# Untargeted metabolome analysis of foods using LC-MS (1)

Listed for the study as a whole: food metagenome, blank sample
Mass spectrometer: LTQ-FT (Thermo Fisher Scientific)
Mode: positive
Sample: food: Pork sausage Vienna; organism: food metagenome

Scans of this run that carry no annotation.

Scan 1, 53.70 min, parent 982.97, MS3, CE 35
324.8289 44
327.0972 139
389.2449 47
412.6569 26
467.4470 25
475.8547 28
525.1547 63
530.3113 71
564.9550 53
591.7211 26
643.5028 74
696.1180 72
741.5396 63
742.7161 193
771.5361 38
794.8068 100
804.3652 78
813.5934 43
819.2336 125
835.8375 38
851.6296 61
860.7524 210
885.6691 47
902.1998 49
908.4601 110
917.5879 999
938.8638 29

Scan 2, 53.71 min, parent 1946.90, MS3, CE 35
1763.2686 27
1777.8870 28
1790.3804 80
1802.9709 101
1831.8901 59
1843.2412 48
1845.4834 26
1863.0625 27
1868.4053 22
1886.0962 57
1898.3992 74
1903.2810 129
1931.4126 116
1937.5730 999
1938.6819 73
1939.8035 38

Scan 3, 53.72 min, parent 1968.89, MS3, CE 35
1309.4500 75
1559.1758 51
1746.4895 76
1770.7402 38
1784.8845 90
1812.6653 49
1815.6523 187
1820.0696 269
1832.5933 59
1841.2241 333
1852.2046 248
1858.9675 130
1906.0005 44
1912.1416 208
1915.4226 60
1923.4705 999
1924.1296 73
1926.9561 249
1932.6799 82
1935.9580 73
1938.1704 38
1938.9011 240
1947.7102 65
1953.1335 214
1955.5344 52
1958.3276 65
1960.4231 527
1964.9397 104

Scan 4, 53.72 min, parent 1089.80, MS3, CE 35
522.5389 51
643.4219 41
742.5833 169
856.5364 269
910.5530 147
958.5844 73
964.7568 55
967.3738 990
1015.1172 34
1024.2322 999
1026.5546 189
1028.9043 182
1073.6887 48

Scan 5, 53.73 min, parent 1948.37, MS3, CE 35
546.1872 23
1789.1577 58
1798.9167 32
1822.1833 68
1846.0574 52
1861.8101 24
1862.8250 76
1867.6843 28
1887.9150 28
1897.3928 375
1898.4172 999
1902.1565 159
1917.1475 51
1920.1155 34
1921.4583 102
1937.3774 92
1944.8994 239

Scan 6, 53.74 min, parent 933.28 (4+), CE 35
444.1805 137
750.5341 166
775.9865 186
777.1104 196
805.6811 139
833.5983 155
872.1692 181
912.4174 280
983.0445 435
983.9316 139
989.8640 145
1032.4551 178
1033.8098 165
1080.7803 256
1081.7987 161
1089.4473 331
1090.1990 321
1096.3164 280
1124.7009 140
1125.4373 347
1367.6149 294
1853.1989 223
1911.5682 215
1925.6506 374
1963.2206 166
1968.6648 356
1988.2784 181
1998.7660 999

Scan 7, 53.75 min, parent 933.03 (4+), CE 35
833.7330 105
876.0991 93
883.1939 157
918.2422 111
949.5945 89
982.8095 94
983.4598 128
1060.9001 90
1080.5922 290
1081.8704 106
1089.3267 316
1090.3625 164
1095.7648 126
1124.6948 308
1125.5220 270
1162.3945 120
1239.8862 102
1367.6093 172
1796.4449 123
1939.8668 124
1942.5323 131
1952.7496 89
1963.7870 493
1966.0778 100
1968.5529 90
1975.7982 247
1980.8162 369
1997.3533 999

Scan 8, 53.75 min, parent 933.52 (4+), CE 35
740.9359 310
750.8079 248
776.2422 251
819.7149 242
833.6243 423
872.3984 323
876.3106 300
911.9756 371
949.6772 250
983.0766 592
983.8333 350
1034.0811 502
1060.6736 271
1061.3646 272
1080.7285 877
1081.7604 365
1089.1543 443
1090.0210 999
1096.2468 442
1124.7488 676
1125.3732 771
1125.9996 249
1220.5195 343
1367.5743 359
1928.4537 271
1985.3641 369
1996.7660 240
1997.7472 483

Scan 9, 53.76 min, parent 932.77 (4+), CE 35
444.1261 191
740.9826 183
776.5173 191
833.5137 170
846.3082 174
911.7280 249
918.3553 257
949.6990 182
982.6404 197
983.4140 370
1033.8873 153
1080.7812 469
1081.6765 202
1089.4821 769
1090.3857 169
1096.1079 301
1119.7565 158
1124.7534 784
1162.2605 174
1220.6343 183
1367.5936 254
1902.4384 202
1932.6293 352
1951.5541 326
1952.2834 752
1965.2784 180
1987.9001 147
1997.5724 999

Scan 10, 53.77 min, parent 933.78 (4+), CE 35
740.7939 189
741.5067 303
776.6479 379
805.0249 222
833.6227 222
846.4612 251
872.2386 377
884.0984 202
912.0142 324
918.0529 243
918.8114 197
982.9829 438
1034.6195 277
1061.2506 253
1080.6831 641
1081.9240 212
1089.5574 586
1090.4720 355
1096.0034 469
1124.9161 999
1125.9451 461
1156.3545 222
1367.6420 206
1933.5160 395
1935.9495 801
1954.9026 400
1978.4153 207
1980.9880 254

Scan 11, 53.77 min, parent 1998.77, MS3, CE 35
1755.3633 39
1767.6528 26
1793.7754 397
1809.1240 129
1885.9644 33
1890.2898 27
1897.1982 82
1898.6646 30
1908.3040 239
1912.8687 51
1917.6829 103
1926.5022 56
1944.3611 685
1945.0334 340
1946.4343 66
1951.0461 299
1961.9333 59
1964.4324 143
1968.4060 999
1971.3145 36
1973.9797 76
1975.0920 52
1976.3784 209
1979.2278 636
1988.4451 599
1990.6445 26
1993.0991 105
1995.6472 77

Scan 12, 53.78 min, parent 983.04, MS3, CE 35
324.5466 219
407.2589 78
524.7994 207
607.5640 57
624.6161 74
641.1578 311
679.5800 175
696.3844 999
804.6782 186
835.9509 237
864.6582 240
900.4424 512
917.2233 645
964.7009 139

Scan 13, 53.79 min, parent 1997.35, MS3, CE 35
1759.0430 33
1810.1021 64
1830.8455 160
1847.7368 39
1850.7224 24
1884.3311 121
1886.5400 44
1892.3008 173
1907.2456 29
1908.0295 143
1928.5256 59
1936.5596 58
1945.4841 30
1953.2385 404
1955.2151 24
1960.3235 28
1966.1550 88
1967.1731 150
1973.6992 33
1985.5798 999
1987.1482 160
1992.5532 432
1994.7197 21
1995.5500 28

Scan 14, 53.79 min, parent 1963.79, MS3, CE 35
823.8411 38
899.6637 29
1829.8264 20
1833.7112 25
1862.5610 81
1873.4817 25
1876.0471 42
1918.9556 38
1926.5969 36
1932.6067 29
1941.7439 75
1944.6755 63
1948.1025 999
1950.3020 50
1951.1458 23
1955.3784 86
1961.6165 503

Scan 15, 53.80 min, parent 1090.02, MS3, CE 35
294.3098 152
384.4288 52
496.5206 360
539.4980 301
591.4178 124
682.7229 456
714.6046 120
724.5039 146
794.8967 58
810.5009 120
814.9459 55
840.3800 78
856.3801 201
881.6741 118
893.9899 104
911.2483 456
947.2755 160
958.8082 581
967.7067 326
1024.1294 999
1024.8125 415
1026.2838 229
1027.3992 370
1050.3478 82
1063.1584 224
1063.9365 261
1080.7639 277
1085.7102 72

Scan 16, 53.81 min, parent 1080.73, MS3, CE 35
394.4745 227
399.4870 301
496.5564 315
567.4664 105
575.6832 117
590.2727 97
591.4271 97
691.3857 144
706.7632 55
741.5944 340
776.8089 418
791.7645 68
801.6549 75
808.8499 141
819.3422 502
904.3083 87
921.4072 671
931.7518 422
949.7692 873
951.8204 263
967.7819 118
984.6947 367
1036.8606 169
1062.8376 999

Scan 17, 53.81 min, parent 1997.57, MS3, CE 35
1714.7383 51
1821.0596 38
1831.7639 78
1839.1755 40
1843.9321 43
1854.6770 33
1863.5239 79
1864.4521 31
1884.0740 161
1896.3130 123
1909.2781 39
1924.6570 28
1928.4270 66
1940.5132 65
1949.6333 48
1970.1213 55
1974.5164 47
1982.8752 39
1983.8716 89
1986.0007 151
1992.2473 120
1994.9563 20
1996.0479 999

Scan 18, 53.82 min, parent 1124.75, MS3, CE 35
444.0599 184
498.3129 429
585.0310 197
592.9131 57
601.3690 24
630.4575 262
723.5061 32
736.4793 300
777.2584 38
870.8279 63
898.4391 43
915.4236 179
922.4124 76
927.8405 54
946.2418 550
977.0004 156
986.6523 90
989.1847 305
993.7002 315
998.5232 27
1045.3970 124
1047.8740 87
1059.2238 999
1059.8320 91
1065.9805 123
1066.7484 157
1080.9470 128
1097.9075 38

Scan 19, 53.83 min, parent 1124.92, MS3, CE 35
344.5970 350
557.3138 428
600.1123 88
723.5931 310
794.4985 292
893.6289 70
969.0573 308
1109.6122 999

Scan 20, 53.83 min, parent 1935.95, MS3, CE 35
1115.7754 74
1351.6428 201
1452.5730 62
1553.4768 71
1652.3269 35
1703.0544 46
1710.0161 884
1739.6335 24
1759.6809 22
1785.3418 109
1788.4658 42
1798.1094 62
1829.5166 31
1841.5347 90
1842.6733 106
1848.7488 63
1856.1753 564
1872.2061 30
1880.5037 73
1881.7268 98
1885.6409 533
1889.7468 29
1897.7266 25
1901.0500 292
1917.3779 24
1922.1370 175
1923.1985 125
1930.0549 999

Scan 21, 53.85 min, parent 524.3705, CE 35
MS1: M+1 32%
183.9840 107
506.4659 999

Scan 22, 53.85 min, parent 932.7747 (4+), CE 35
741.0839 87
750.4661 46
776.6192 85
805.0952 93
821.2292 49
846.1733 62
918.7901 57
982.5777 84
983.5645 116
1080.6958 82
1081.7002 64
1089.4314 145
1090.3444 88
1096.2888 128
1124.4747 140
1125.4210 152
1126.2273 46
1221.5605 56
1907.6720 48
1916.4503 79
1932.4750 999
1948.3119 63
1963.4182 104
1969.4569 49
1974.8079 98
1982.9797 297
1994.4865 160
1999.4586 169

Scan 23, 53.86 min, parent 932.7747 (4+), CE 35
444.0537 80
576.4800 79
805.6250 81
922.5902 76
982.6815 91
983.3589 118
1081.7494 79
1089.7749 113
1096.0425 100
1124.8965 132
1125.8119 155
1126.5128 77
1819.8319 283
1833.1910 85
1877.6146 92
1903.2970 114
1908.1752 135
1923.6635 407
1935.0905 159
1939.5641 83
1943.2823 75
1947.7926 333
1961.2113 170
1969.8860 179
1992.8905 99
1997.1830 147
1998.2703 82
1999.3788 999

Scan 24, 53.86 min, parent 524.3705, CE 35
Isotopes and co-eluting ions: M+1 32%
184.0139 210
477.1074 37
500.7621 22
506.4857 566
507.4403 999

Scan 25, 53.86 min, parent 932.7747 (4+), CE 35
820.6761 136
822.6329 130
833.6312 254
846.3227 163
867.7693 215
871.9017 154
884.5203 128
911.8166 210
949.6804 145
977.3472 148
982.8554 413
1004.7289 143
1060.6776 126
1080.7378 430
1081.9137 167
1089.1736 314
1089.9272 374
1096.0820 252
1124.8809 999
1220.7220 159
1240.0300 297
1367.4423 170
1955.1584 413
1957.9242 424
1976.1311 145
1984.4171 704
1986.1125 863
1994.8616 154

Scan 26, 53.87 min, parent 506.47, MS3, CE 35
181.0600 24
311.3930 47
447.3156 999

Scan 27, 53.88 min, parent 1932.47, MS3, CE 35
1343.2378 157
1440.3098 117
1534.9575 57
1710.0759 148
1730.7520 37
1753.8726 52
1773.4683 147
1790.8628 99
1817.7737 80
1819.9370 85
1829.1565 59
1856.3560 126
1859.6858 422
1860.6384 433
1866.5266 104
1871.8201 144
1874.8013 61
1880.3574 999
1882.1633 86
1891.1350 959
1897.1147 229
1900.2339 70
1906.3044 58
1919.4128 782
1921.7241 145
1923.7168 395
1925.3806 185
1927.1416 40

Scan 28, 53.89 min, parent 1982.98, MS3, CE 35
1777.2239 26
1797.9756 147
1833.2417 31
1855.4233 185
1873.5598 31
1901.2056 58
1902.4661 296
1914.6765 45
1918.3503 174
1933.7253 999
1942.0657 64
1942.9246 33
1950.4751 36
1970.6616 122
1978.7998 94

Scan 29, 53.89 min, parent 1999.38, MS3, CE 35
1758.5610 30
1869.7009 22
1881.4998 66
1898.7415 38
1905.1804 21
1923.7368 34
1931.8555 28
1947.5566 78
1952.4207 803
1964.9585 395
1968.6257 24
1976.7410 24
1977.5813 615
1978.9836 23
1982.1960 51
1984.2705 53
1986.1594 999
1990.0862 40
1994.9946 30
1996.2419 56

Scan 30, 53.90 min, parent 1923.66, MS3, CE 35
651.4138 243
1483.6372 265
1525.3936 68
1643.9612 29
1699.5381 804
1723.9983 491
1735.0591 22
1761.3152 146
1776.5862 32
1785.3840 57
1796.6028 111
1828.2266 52
1830.2837 134
1831.0203 54
1840.7122 110
1843.9429 58
1848.3284 999
1857.7874 354
1875.7495 98
1882.0339 72
1888.2644 303
1896.3806 433
1902.3108 405
1909.5181 207
1913.0713 272
1919.1877 54

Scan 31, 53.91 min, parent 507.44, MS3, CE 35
162.9228 72
312.5132 147
324.3845 56
415.3437 87
447.6233 835
448.4114 999

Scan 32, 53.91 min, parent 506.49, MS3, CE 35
163.0822 21
223.1654 35
311.2119 21
447.3400 999
448.4181 590

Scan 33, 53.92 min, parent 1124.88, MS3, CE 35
455.9418 49
497.8613 57
541.2214 134
593.5404 606
611.6356 81
742.7573 127
776.9933 270
794.8737 557
796.7375 107
808.4594 102
810.5138 296
833.7479 68
846.2889 72
927.9468 72
946.5413 732
964.8186 379
993.8157 453
1050.0676 515
1059.8594 49
1066.0065 207
1080.8754 216
1081.8408 804
1094.3015 225
1106.4979 999
1109.6489 152

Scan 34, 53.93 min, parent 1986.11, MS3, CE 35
764.0470 57
1680.7959 55
1762.7122 80
1881.7986 291
1883.8904 100
1887.7866 773
1890.8713 400
1904.9258 51
1918.5161 295
1922.5955 336
1934.4558 143
1939.5339 224
1941.5847 314
1943.9829 191
1946.8423 465
1949.8872 106
1950.6626 223
1951.8552 930
1968.4172 101
1969.7166 66
1970.4978 189
1971.4658 327
1972.2917 377
1975.3757 351
1978.8596 999
1980.8308 698
1983.1809 249
1983.9270 106

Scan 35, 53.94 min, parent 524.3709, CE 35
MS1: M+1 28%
183.9852 128
506.4145 999

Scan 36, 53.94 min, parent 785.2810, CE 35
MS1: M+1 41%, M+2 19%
460.3718 90
478.3309 999
748.1352 32
767.4903 37

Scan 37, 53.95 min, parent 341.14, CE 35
136.8446 156
146.9494 20
161.1449 52
162.9622 21
174.9912 104
178.9350 24
217.0771 25
251.2323 23
283.1985 21
311.1584 407
323.2391 999

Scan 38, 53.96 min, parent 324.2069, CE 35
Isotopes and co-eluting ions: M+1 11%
212.0620 38
268.1910 999

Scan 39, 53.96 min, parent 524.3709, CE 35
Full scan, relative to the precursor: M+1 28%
184.0764 151
185.1087 28
492.7819 36
506.4106 441
507.4304 999

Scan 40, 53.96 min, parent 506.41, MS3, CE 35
162.8560 27
311.6636 20
447.3807 999

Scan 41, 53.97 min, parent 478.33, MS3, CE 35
450.2874 264
460.3751 999

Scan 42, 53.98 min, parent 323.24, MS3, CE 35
139.2964 43
144.5652 36
147.3767 29
152.9810 45
160.4944 54
161.1100 547
182.9865 71
191.2043 47
199.0885 196
209.1909 49
211.4197 46
231.0319 80
235.2874 74
245.1753 65
247.1319 174
259.1886 99
260.5323 64
279.2862 64
291.1321 999
292.2942 20
295.4385 59
305.2564 83
308.0068 90

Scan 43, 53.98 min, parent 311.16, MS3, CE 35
125.2345 73
129.3251 42
161.1764 140
162.2493 35
187.0758 999
189.3330 59
211.3697 33
219.1675 30
246.9947 43
251.2519 152
253.1562 23
279.1688 721
280.2953 390
281.3179 67
283.4201 103
294.0490 85
295.9976 52
309.4677 33

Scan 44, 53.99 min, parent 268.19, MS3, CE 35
212.0784 999
252.1039 77

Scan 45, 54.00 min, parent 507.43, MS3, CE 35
151.9446 66
324.3443 151
448.2220 999

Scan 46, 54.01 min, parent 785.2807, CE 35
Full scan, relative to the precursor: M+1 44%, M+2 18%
450.4049 36
460.2036 68
478.2994 999
749.1089 27
749.7538 22
767.3698 46

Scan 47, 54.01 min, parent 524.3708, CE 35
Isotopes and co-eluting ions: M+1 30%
184.0036 139
506.3894 999

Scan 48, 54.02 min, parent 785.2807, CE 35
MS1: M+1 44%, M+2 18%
428.1647 29
450.3521 22
461.3473 131
478.2911 615
479.3049 999
480.1285 26
502.1190 22
600.2233 32
627.4044 25
633.3287 68
671.6137 34
685.6945 49
709.3558 26
726.5692 21
768.3522 178
769.4622 103

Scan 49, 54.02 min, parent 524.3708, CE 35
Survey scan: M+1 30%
183.9491 190
185.0280 34
281.2975 20
340.9026 33
421.2496 28
453.3876 26
493.6940 26
506.5580 369
507.4454 999

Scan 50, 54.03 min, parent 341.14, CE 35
136.9176 72
161.1473 33
175.1437 119
179.0336 28
180.1191 25
204.1344 39
217.1258 48
291.1104 62
309.2642 23
311.0570 314
313.0209 34
323.2587 999

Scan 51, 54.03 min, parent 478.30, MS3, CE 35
450.3426 249
460.3633 999
